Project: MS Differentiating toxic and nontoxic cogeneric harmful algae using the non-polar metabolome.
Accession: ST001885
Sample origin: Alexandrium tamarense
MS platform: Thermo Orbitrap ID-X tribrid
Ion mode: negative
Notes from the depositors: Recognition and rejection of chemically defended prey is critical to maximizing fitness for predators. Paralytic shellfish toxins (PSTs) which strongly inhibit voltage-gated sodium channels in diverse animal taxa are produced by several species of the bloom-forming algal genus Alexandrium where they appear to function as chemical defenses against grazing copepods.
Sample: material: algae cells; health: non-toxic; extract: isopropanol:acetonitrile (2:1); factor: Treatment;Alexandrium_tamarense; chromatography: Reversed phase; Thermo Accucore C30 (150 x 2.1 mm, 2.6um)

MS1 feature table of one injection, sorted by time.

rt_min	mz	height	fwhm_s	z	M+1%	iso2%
7.39	1435.959	7.5e4	3	1	123	-
7.40	316.948	2.0e5	19	-	-	-
7.40	384.935	1.3e5	6	-	-	-
7.40	351.008	7.1e4	6	-	-	-
7.41	180.973	1.7e5	20	-	-	-
7.41	1407.961	8.6e4	3	1	92	-
7.41	1688.117	7.1e4	3	1	89	71
7.42	257.052	9.9e4	6	-	-	-
7.44	967.704	1.0e5	3	1	62	-
7.46	1569.980	1.7e5	6	1	107	57
7.46	231.932	1.1e5	6	-	-	-
7.48	773.495	8.0e4	5	2	108	-
7.49	1588.085	1.4e5	5	1	94	52
7.50	1453.931	3.6e5	4	1	107	51
7.50	1411.960	1.7e5	4	1	104	45
7.50	173.435	7.7e4	13	-	-	-
7.50	1614.102	7.7e4	3	1	69	-
7.51	1521.920	7.1e4	4	1	133	-
7.53	1635.167	8.8e4	4	1	79	57
7.53	513.036	7.1e4	34	-	-	-
7.53	950.433	1.7e5	3	1	42	-
7.54	158.975	1.7e5	4	-	-	-
7.54	1488.054	9.4e4	4	1	94	71
7.55	1514.070	1.6e5	4	1	90	48
7.58	194.989	8.0e4	15	-	-	-
7.58	1649.183	7.7e4	3	1	66	-
7.59	351.008	7.7e4	8	-	-	-
7.62	276.992	1.2e5	9	-	-	-
7.62	384.935	1.2e5	9	-	-	-
7.62	1503.161	7.8e4	3	1	78	-
7.66	1435.992	3.7e5	4	1	96	53
7.68	452.923	7.1e4	8	-	-	-
7.70	1616.116	2.5e5	3	1	119	72
7.70	1207.754	8.5e4	4	1	110	-
7.71	1695.041	3.9e5	3	1	122	69
7.71	1413.976	1.3e5	3	1	100	44
7.74	945.720	7.8e4	4	1	77	-
7.75	995.735	2.4e5	4	1	60	27
7.75	257.052	1.9e5	5	-	-	-
7.79	1479.149	7.8e4	6	1	106	57
7.79	1542.101	2.6e5	4	1	96	56
7.79	1516.086	1.4e5	4	1	94	45
7.79	1448.004	8.7e4	4	1	82	-
7.79	1313.943	7.8e4	6	1	89	51
7.80	1621.024	3.2e5	4	1	135	72
7.80	1595.009	1.8e5	5	1	127	69
7.84	401.005	8.6e4	32	-	-	-
7.84	429.017	7.1e4	79	-	-	-
7.85	452.923	1.7e5	4	-	-	-
7.85	1630.153	1.5e5	4	1	100	52
7.85	158.975	1.1e5	7	-	-	-
7.86	384.935	1.8e5	5	-	-	-
7.86	452.998	8.4e4	25	-	-	-
7.86	351.008	7.8e4	18	-	-	-
7.86	520.911	7.4e4	3	-	-	-
7.87	368.999	8.8e4	20	-	-	-
7.89	1703.074	2.2e5	4	1	99	76
7.91	303.057	1.1e5	7	-	-	-
7.93	257.052	2.0e5	8	-	-	-
7.93	895.704	7.4e4	3	1	59	-
7.95	747.608	2.8e5	3	1	55	25
7.95	1644.169	1.4e5	4	1	108	61
7.97	1516.055	7.1e4	2	1	90	-
7.98	368.999	8.9e4	11	-	-	-
8.01	356.998	7.0e4	10	-	-	-
8.02	1687.080	2.0e5	4	1	138	100
8.03	158.975	1.1e5	12	-	-	-
8.04	1235.785	7.8e4	4	1	98	-
8.05	615.044	8.1e4	188	-	-	-
8.06	336.993	7.1e4	24	-	-	-
8.07	1456.029	7.3e4	6	-	-	-
8.11	452.923	2.7e5	9	-	-	-
8.11	520.911	1.2e5	9	-	-	-
8.12	384.935	3.2e5	11	-	-	-
8.12	373.010	1.7e5	158	-	-	-
8.12	431.032	7.0e4	90	-	-	-
8.14	561.036	8.7e4	156	-	-	-
8.16	351.008	8.8e4	17	-	-	-
8.17	369.035	7.5e4	123	-	-	-
8.18	368.999	8.8e4	10	-	-	-
8.19	1582.084	7.2e4	4	1	121	82
8.20	174.956	1.1e5	54	-	-	-
8.21	452.923	3.1e5	4	-	-	-
8.21	520.911	1.1e5	4	-	-	-
8.21	374.906	7.1e4	3	-	-	-
8.23	351.008	8.0e4	4	-	-	-
8.24	218.989	8.1e4	56	-	-	-
8.26	180.973	3.6e5	17	-	-	-
8.26	397.889	1.0e5	21	-	-	-
8.27	405.017	1.5e5	153	-	-	-
8.27	244.986	8.1e4	107	-	-	-
8.27	949.751	7.8e4	4	1	71	-
8.27	300.098	7.7e4	7	-	-	-
8.27	437.043	7.5e4	14	-	-	-
8.28	257.052	2.4e5	6	-	-	-
8.28	405.071	1.1e5	6	-	-	-
8.28	337.029	9.1e4	97	-	-	-
8.28	303.057	8.8e4	5	-	-	-
8.28	923.735	8.2e4	3	1	68	-
8.29	345.104	3.3e5	8	1	12	-
